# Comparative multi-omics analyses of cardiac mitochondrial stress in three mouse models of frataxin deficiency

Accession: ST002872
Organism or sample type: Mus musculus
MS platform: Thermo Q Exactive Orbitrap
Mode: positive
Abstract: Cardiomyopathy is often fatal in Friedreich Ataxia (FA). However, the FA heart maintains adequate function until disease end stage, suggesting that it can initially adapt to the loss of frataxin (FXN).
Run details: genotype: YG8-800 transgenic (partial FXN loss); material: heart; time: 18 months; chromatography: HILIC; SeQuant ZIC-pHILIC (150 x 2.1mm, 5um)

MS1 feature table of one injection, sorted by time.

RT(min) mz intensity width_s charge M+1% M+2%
13.79 186.185 3.2e4 332 - - -
13.79 375.114 2.7e4 12 - - -
13.82 290.098 1.5e5 17 1 10 -
13.82 181.083 2.5e4 51 - - -
13.84 126.091 2.2e4 277 - - -
13.86 486.041 4.1e4 11 - - -
13.86 617.158 2.2e4 10 - - -
13.88 402.226 9.9e4 10 1 17 -
13.88 426.006 5.8e4 17 - - -
13.88 559.157 5.7e4 76 - - -
13.88 143.118 4.4e4 59 - - -
13.88 399.144 2.8e4 17 - - -
13.90 246.109 1.9e5 19 1 10 -
13.90 636.144 1.5e5 15 - - -
13.90 249.071 8.3e4 10 - - -
13.90 657.122 7.8e4 15 1 26 -
13.90 637.114 4.9e4 11 - - -
13.90 270.148 4.2e4 41 - - -
13.90 824.246 4.1e4 13 - - -
13.90 735.093 3.4e4 15 - - -
13.90 308.082 3.3e4 11 - - -
13.90 172.096 3.2e4 80 - - -
13.90 306.092 2.3e4 14 - - -
13.90 484.116 2.2e4 10 - - -
13.92 307.083 3.2e5 11 2 24 -
13.92 288.227 9.5e4 17 1 19 -
13.94 637.138 6.1e4 15 - - -
13.94 613.199 4.2e4 9 - - -
13.96 112.050 1.2e5 50 - - -
13.96 315.158 6.1e4 32 - - -
13.96 568.137 5.5e4 10 - - -
13.96 192.050 4.9e4 10 - - -
13.96 136.067 4.6e4 62 - - -
13.96 519.178 2.8e4 31 - - -
13.96 651.114 2.7e4 13 - - -
14.01 223.082 2.5e4 27 - - -
14.03 187.000 1.3e5 14 - - -
14.05 208.982 7.0e4 14 - - -
14.05 556.137 2.9e4 12 - - -
14.07 230.964 9.0e4 14 - - -
14.07 604.103 2.8e4 13 - - -
14.09 74.096 2.7e5 287 1 6 -
14.09 204.026 4.0e4 13 - - -
14.09 238.037 3.9e4 12 - - -
14.09 654.060 2.7e4 12 - - -
14.14 248.076 1.0e5 13 - - -
14.14 328.940 3.2e4 16 - - -
14.16 300.891 2.9e4 29 - - -
14.18 180.105 8.0e4 282 - - -
14.18 330.072 4.1e4 101 - - -
14.20 142.948 2.3e5 32 - - -
14.20 590.089 9.1e4 11 1 18 -
14.20 262.906 7.9e4 29 - - -
14.20 183.974 7.5e4 32 - - -
14.20 137.071 6.9e4 31 - - -
14.20 347.228 6.2e4 14 - - -
14.20 136.057 4.4e4 41 - - -
14.20 154.086 2.5e4 278 - - -
14.20 202.071 2.4e4 11 - - -
14.23 116.070 4.1e5 22 1 6 -
14.23 133.097 4.0e5 14 1 5 -
14.23 127.086 8.7e4 286 - - -
14.23 277.103 6.5e4 11 - - -
14.25 115.086 1.5e5 18 - - -
14.25 240.925 4.0e4 28 - - -
14.25 212.105 3.2e4 13 - - -
14.27 667.082 4.1e5 17 1 22 7
14.27 689.064 1.0e5 14 - - -
14.27 663.141 2.8e4 9 - - -
14.27 158.922 2.4e4 30 - - -
14.29 145.097 4.1e4 21 - - -
14.29 220.925 3.7e4 32 - - -
14.29 711.046 2.8e4 14 - - -
14.31 132.072 1.4e5 36 - - -
14.31 132.072 9.5e4 42 - - -
14.31 148.004 9.0e4 7 - - -
14.31 169.986 5.0e4 18 - - -
14.31 133.083 3.2e4 61 - - -
14.31 181.986 2.8e4 11 - - -
14.31 128.018 2.7e4 11 - - -
14.34 173.128 1.6e5 11 - - -
14.34 137.071 7.3e4 228 - - -
14.34 355.018 3.6e4 13 - - -
14.34 116.107 3.6e4 81 - - -
14.34 640.044 3.5e4 13 - - -
14.34 285.069 2.4e4 7 - - -
14.36 130.086 2.1e5 18 1 7 69
14.36 372.216 1.2e5 14 1 15 -
14.36 263.087 6.8e4 13 - - -
14.36 183.110 2.9e4 13 - - -
14.36 83.062 2.4e4 12 - - -
14.38 158.621 1.5e5 17 - - -
14.38 142.086 1.2e5 21 - - -
14.38 113.107 1.0e5 22 - - -
14.38 98.096 3.9e4 14 - - -
14.40 291.082 3.8e5 11 1 11 -
14.40 313.064 2.5e5 11 1 13 -
14.40 134.045 7.2e4 12 - - -
14.40 524.151 3.4e4 12 - - -
14.40 329.037 2.9e4 12 - - -
